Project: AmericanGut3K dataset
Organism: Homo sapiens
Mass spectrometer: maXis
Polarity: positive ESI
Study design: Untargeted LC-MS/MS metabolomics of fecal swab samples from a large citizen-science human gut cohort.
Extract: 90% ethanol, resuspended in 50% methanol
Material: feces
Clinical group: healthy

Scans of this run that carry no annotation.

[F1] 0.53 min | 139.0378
(84.9364, 22), (93.0309, 176), (108.9539, 31), (111.0433, 413), (116.0065, 30), (116.9668, 34), (126.9663, 23), (127.9570, 47), (129.9792, 26), (139.0380, 999)

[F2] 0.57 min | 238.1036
(88.0392, 43), (129.0713, 26), (133.0632, 27), (151.0753, 91), (152.0798, 30), (175.0751, 70), (190.0888, 29), (192.1020, 420), (193.1043, 56), (238.1069, 999)

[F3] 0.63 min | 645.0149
(170.9755, 428), (261.0390, 603), (279.0106, 397), (323.9737, 920), (347.1305, 523), (391.0469, 413), (445.9916, 397), (446.7072, 523), (553.9416, 428), (645.0168, 999)

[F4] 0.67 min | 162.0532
(115.0513, 62), (115.0758, 72), (116.0489, 131), (130.0023, 46), (134.0594, 59), (139.0790, 105), (146.0141, 67), (148.0340, 126), (162.0553, 999)

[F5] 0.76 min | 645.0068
(381.0801, 218), (402.9922, 218), (412.9645, 273), (417.8336, 209), (507.9470, 227), (527.0143, 254), (611.2203, 300), (623.0400, 245), (636.8926, 200), (645.0142, 999)

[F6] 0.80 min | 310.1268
(117.0688, 84), (123.0723, 93), (183.0140, 73), (187.0740, 137), (206.9951, 84), (233.0791, 93), (246.1186, 140), (264.1190, 82), (276.0033, 111), (310.1292, 999)

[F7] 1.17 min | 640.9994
(255.9285, 659), (468.9396, 509), (499.9892, 509), (568.6894, 716), (580.3894, 490), (597.5961, 490), (601.9293, 452), (622.0361, 999), (626.2447, 603), (631.0735, 471)

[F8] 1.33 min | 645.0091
(248.9776, 150), (335.1063, 163), (362.9691, 176), (402.1299, 183), (421.0306, 196), (476.9214, 176), (559.3430, 157), (582.0074, 183), (602.0432, 209), (645.0123, 999)

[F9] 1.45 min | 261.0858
(99.0449, 491), (119.0087, 368), (123.0995, 526), (167.0281, 491), (175.1353, 999), (208.9731, 491), (214.9392, 368), (215.0759, 368), (237.0373, 526), (240.1716, 403)

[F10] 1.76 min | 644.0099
(249.0052, 36), (348.4018, 46), (434.9426, 36), (516.8955, 36), (555.1310, 44), (591.0231, 38), (624.0043, 42), (624.2664, 51), (640.9990, 115), (644.0112, 999)

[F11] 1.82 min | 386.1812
(147.1092, 90), (158.0653, 93), (190.0836, 274), (191.0891, 131), (192.0938, 115), (208.0948, 205), (236.0939, 405), (295.9720, 112), (340.1730, 318), (386.1780, 999)

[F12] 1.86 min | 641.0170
(228.0278, 799), (267.9377, 666), (351.0739, 999), (353.2768, 533), (388.7683, 511), (440.5213, 666), (476.9337, 666), (479.0802, 533), (510.9668, 688), (602.0142, 821)

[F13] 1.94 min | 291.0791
(115.0341, 80), (139.0349, 74), (158.8447, 80), (159.0316, 77), (165.0620, 91), (183.1723, 80), (265.0932, 91), (289.0854, 836), (289.1418, 108), (291.0789, 999)

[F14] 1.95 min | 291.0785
(83.0589, 86), (155.9709, 80), (239.0763, 80), (248.0331, 80), (251.0723, 91), (265.0980, 108), (265.9774, 80), (289.0884, 714), (289.1202, 180), (291.0802, 999)

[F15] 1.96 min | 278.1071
(105.0706, 192), (150.0003, 318), (182.0693, 143), (195.0186, 137), (213.1001, 187), (214.9347, 154), (218.1071, 165), (228.0750, 137), (275.1179, 165), (276.1128, 999)

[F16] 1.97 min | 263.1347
(261.1302, 999), (263.1353, 268)

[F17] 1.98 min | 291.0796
(133.0146, 132), (150.0547, 90), (165.1072, 112), (187.0582, 101), (195.0558, 174), (221.0652, 126), (231.0817, 101), (250.9312, 93), (289.0914, 999), (291.0775, 769)

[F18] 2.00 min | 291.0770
(81.0318, 55), (158.9755, 60), (191.9523, 66), (205.9447, 69), (220.8846, 53), (221.0738, 71), (222.0694, 110), (243.1164, 51), (289.0888, 999), (291.0782, 683)

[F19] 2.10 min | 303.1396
(105.0672, 74), (155.1106, 71), (184.9849, 71), (186.1196, 93), (194.9424, 71), (213.1377, 65), (219.0024, 71), (243.0486, 63), (249.9828, 87), (303.1428, 999)

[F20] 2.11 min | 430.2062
(161.0565, 86), (175.0605, 211), (184.0753, 82), (190.0853, 750), (191.0890, 251), (208.0954, 114), (212.0932, 93), (236.0922, 291), (255.0877, 91), (430.2088, 999)

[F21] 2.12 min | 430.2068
(149.0586, 67), (175.0746, 31), (190.0862, 410), (191.0867, 112), (208.0966, 53), (236.0922, 189), (237.0954, 24), (384.2012, 147), (385.2070, 60), (430.2082, 999)

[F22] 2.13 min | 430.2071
(163.0737, 28), (175.0654, 43), (190.0860, 589), (191.0888, 74), (208.0963, 79), (236.0929, 223), (237.0965, 29), (384.2020, 158), (385.2077, 53), (430.2075, 999)

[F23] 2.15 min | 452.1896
(116.9879, 40), (133.0939, 38), (239.0414, 39), (252.0165, 39), (265.0970, 47), (282.0327, 66), (406.1824, 203), (407.1840, 68), (434.1724, 64), (452.1905, 999)

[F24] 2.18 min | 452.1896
(230.0183, 29), (247.0196, 40), (258.1381, 35), (282.0266, 50), (309.1022, 31), (331.1824, 43), (363.0691, 31), (406.1856, 80), (433.1837, 32), (452.1893, 999)

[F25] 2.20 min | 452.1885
(195.0609, 43), (234.9943, 51), (331.1806, 65), (373.2051, 51), (381.1053, 60), (406.1776, 88), (415.4916, 48), (424.0907, 43), (434.1756, 43), (452.1878, 999)

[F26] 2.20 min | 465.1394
(141.0720, 76), (163.0220, 80), (239.1535, 129), (242.1441, 69), (279.1379, 78), (323.1092, 78), (357.2076, 73), (449.1669, 69), (456.1141, 78), (465.1408, 999)

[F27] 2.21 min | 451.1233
(142.9408, 69), (183.0298, 73), (202.0117, 67), (221.0701, 58), (231.0595, 55), (301.0710, 57), (332.1770, 55), (348.1642, 60), (406.1813, 77), (451.1223, 999)

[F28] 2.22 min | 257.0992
(84.9572, 22), (130.9968, 17), (139.0479, 31), (140.0666, 24), (159.0802, 26), (184.9995, 32), (186.9855, 20), (189.1208, 24), (203.8853, 32), (257.0976, 999)

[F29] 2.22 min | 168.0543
(89.0584, 85), (102.9668, 97), (120.9796, 60), (134.9747, 71), (139.0486, 154), (139.9585, 69), (144.9719, 60), (146.0230, 90), (148.0606, 58), (168.0535, 999)

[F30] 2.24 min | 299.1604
(87.0426, 27), (89.0587, 319), (103.0376, 79), (133.0856, 284), (177.1114, 174), (195.1225, 32), (239.1476, 42), (283.1739, 999), (284.1773, 69)

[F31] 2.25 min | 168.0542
(84.9588, 29), (113.0377, 28), (115.0053, 22), (133.0324, 17), (139.0513, 111), (139.1198, 16), (147.0415, 18), (148.0569, 37), (155.0470, 71), (168.0543, 999)

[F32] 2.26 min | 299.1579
(87.0430, 38), (89.0587, 371), (103.0376, 143), (131.0694, 71), (133.0854, 374), (175.0950, 33), (177.1113, 147), (283.1753, 999), (284.1782, 101), (297.1540, 80)

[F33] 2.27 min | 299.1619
(89.0583, 525), (90.0622, 70), (103.0382, 394), (131.0698, 101), (133.0858, 463), (177.1111, 148), (195.1208, 106), (251.1465, 63), (283.1749, 999), (284.1794, 135)

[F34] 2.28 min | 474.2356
(131.0475, 62), (162.0541, 47), (172.0764, 42), (173.0604, 38), (190.0857, 904), (191.0910, 136), (208.0981, 87), (236.0920, 324), (428.2266, 128), (474.2333, 999)

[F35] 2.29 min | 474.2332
(149.0592, 20), (175.0628, 39), (190.0865, 435), (191.0891, 76), (208.0969, 56), (236.0914, 201), (237.0951, 25), (428.2280, 100), (429.2271, 32), (474.2339, 999)

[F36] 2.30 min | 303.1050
(144.0954, 62), (166.9488, 67), (182.0816, 66), (191.0263, 67), (203.0793, 60), (206.0814, 62), (268.1501, 58), (301.1201, 97), (301.1722, 71), (303.1040, 999)

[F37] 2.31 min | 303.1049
(105.0994, 65), (144.1018, 50), (166.9395, 48), (176.0699, 69), (184.1273, 50), (189.0462, 48), (231.0901, 94), (256.1178, 52), (262.0400, 50), (303.1054, 999)

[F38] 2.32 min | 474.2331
(175.0623, 52), (190.0862, 425), (191.0899, 55), (208.0948, 56), (236.0911, 209), (237.0939, 27), (393.2075, 41), (428.2255, 140), (429.2303, 43), (474.2338, 999)

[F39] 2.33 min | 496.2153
(213.1342, 18), (215.1013, 20), (261.1301, 56), (262.1334, 17), (450.2079, 95), (451.2175, 39), (459.0653, 19), (479.1813, 21), (493.1747, 20), (496.2156, 999)

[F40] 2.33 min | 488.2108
(109.0249, 120), (190.0854, 830), (191.0885, 245), (208.0960, 135), (236.0968, 392), (312.0684, 138), (393.2087, 285), (409.1708, 365), (442.2104, 426), (488.2117, 999)

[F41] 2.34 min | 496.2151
(157.1051, 51), (261.1278, 97), (265.1011, 41), (268.9866, 44), (270.1070, 41), (375.1961, 166), (376.2064, 61), (450.2146, 106), (493.2374, 43), (496.2126, 999)

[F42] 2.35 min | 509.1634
(115.0356, 62), (125.1032, 60), (138.0265, 85), (184.0353, 74), (195.0587, 64), (283.1137, 102), (313.0732, 67), (465.5352, 62), (491.2398, 69), (509.1657, 999)

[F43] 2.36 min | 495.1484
(183.0878, 39), (185.1132, 43), (199.0961, 37), (229.0886, 41), (233.0703, 40), (269.0464, 49), (375.2039, 67), (450.2175, 39), (493.2231, 67), (495.1487, 999)

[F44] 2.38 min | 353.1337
(185.1215, 46), (235.1204, 72), (237.0136, 42), (243.0226, 48), (259.1053, 48), (303.1096, 57), (307.1374, 44), (350.1845, 68), (351.1887, 999), (353.1307, 178)

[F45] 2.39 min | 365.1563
(305.1596, 30), (319.1378, 26), (363.1615, 999), (365.1581, 756)

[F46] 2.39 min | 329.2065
(89.0588, 929), (90.0629, 44), (133.0852, 999), (134.0886, 118), (177.1113, 414), (178.1156, 50), (221.1390, 58), (239.1486, 88), (283.1736, 80), (327.2006, 865)

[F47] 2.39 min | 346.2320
(89.0587, 451), (133.0854, 461), (134.0895, 38), (177.1115, 201), (183.0783, 39), (221.1372, 46), (327.2012, 999), (328.2029, 300), (329.2075, 53), (344.2267, 55)

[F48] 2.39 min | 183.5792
(97.9683, 123), (126.0446, 86), (139.0527, 284), (141.9577, 76), (145.0157, 90), (148.0571, 103), (161.0654, 999), (163.0256, 193), (164.9460, 74), (181.0367, 151)

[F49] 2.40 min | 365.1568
(305.1565, 73), (363.1620, 999), (365.1576, 345)

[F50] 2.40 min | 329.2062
(89.0587, 897), (90.0620, 58), (133.0852, 999), (134.0883, 80), (177.1119, 386), (178.1152, 42), (221.1363, 76), (239.1484, 64), (283.1774, 71), (327.2007, 819)

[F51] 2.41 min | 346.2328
(89.0585, 519), (90.0620, 34), (133.0851, 512), (134.0885, 49), (177.1124, 185), (183.0772, 42), (221.1373, 54), (327.2010, 999), (328.2045, 334), (344.2274, 68)

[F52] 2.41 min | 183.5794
(113.9658, 100), (117.0401, 57), (126.0439, 112), (139.0506, 165), (141.9616, 58), (145.0154, 110), (148.0578, 92), (161.0644, 999), (163.0251, 296), (181.0385, 64)

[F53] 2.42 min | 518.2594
(131.0493, 34), (149.0588, 51), (190.0860, 707), (191.0890, 118), (208.0962, 63), (236.0917, 279), (237.0924, 52), (472.2521, 143), (473.2543, 32), (518.2600, 999)

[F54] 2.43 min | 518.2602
(149.0595, 23), (175.0641, 31), (190.0860, 421), (191.0880, 46), (208.0974, 59), (236.0914, 251), (437.2328, 21), (472.2514, 120), (473.2556, 28), (518.2592, 999)

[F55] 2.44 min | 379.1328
(177.0413, 33), (195.0574, 24), (207.0534, 27), (251.0784, 42), (277.0913, 33), (319.1352, 160), (320.1490, 26), (358.0127, 30), (377.1424, 999), (379.1344, 457)

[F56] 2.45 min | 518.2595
(149.0588, 37), (175.0617, 48), (190.0858, 420), (208.0975, 35), (236.0918, 210), (237.0955, 55), (437.2365, 118), (472.2526, 112), (473.2648, 52), (518.2595, 999)

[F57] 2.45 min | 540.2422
(142.9402, 42), (406.1440, 38), (419.2202, 119), (425.9532, 33), (438.2393, 38), (494.2361, 145), (495.2330, 54), (496.2487, 50), (537.1557, 37), (540.2411, 999)

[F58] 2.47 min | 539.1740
(169.0858, 31), (227.0901, 49), (239.0842, 32), (255.1102, 32), (322.1747, 32), (419.2247, 75), (437.2285, 56), (439.2422, 50), (444.2056, 33), (539.1741, 999)

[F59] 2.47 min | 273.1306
(119.1429, 77), (147.1169, 45), (175.1071, 87), (185.1002, 100), (192.9071, 60), (227.0579, 42), (228.1075, 60), (250.1436, 90), (273.1328, 999)

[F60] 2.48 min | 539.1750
(163.1413, 19), (166.9986, 16), (217.1041, 19), (270.1234, 21), (439.2445, 37), (456.5602, 22), (502.0270, 17), (502.3200, 20), (511.8183, 19), (539.1726, 999)
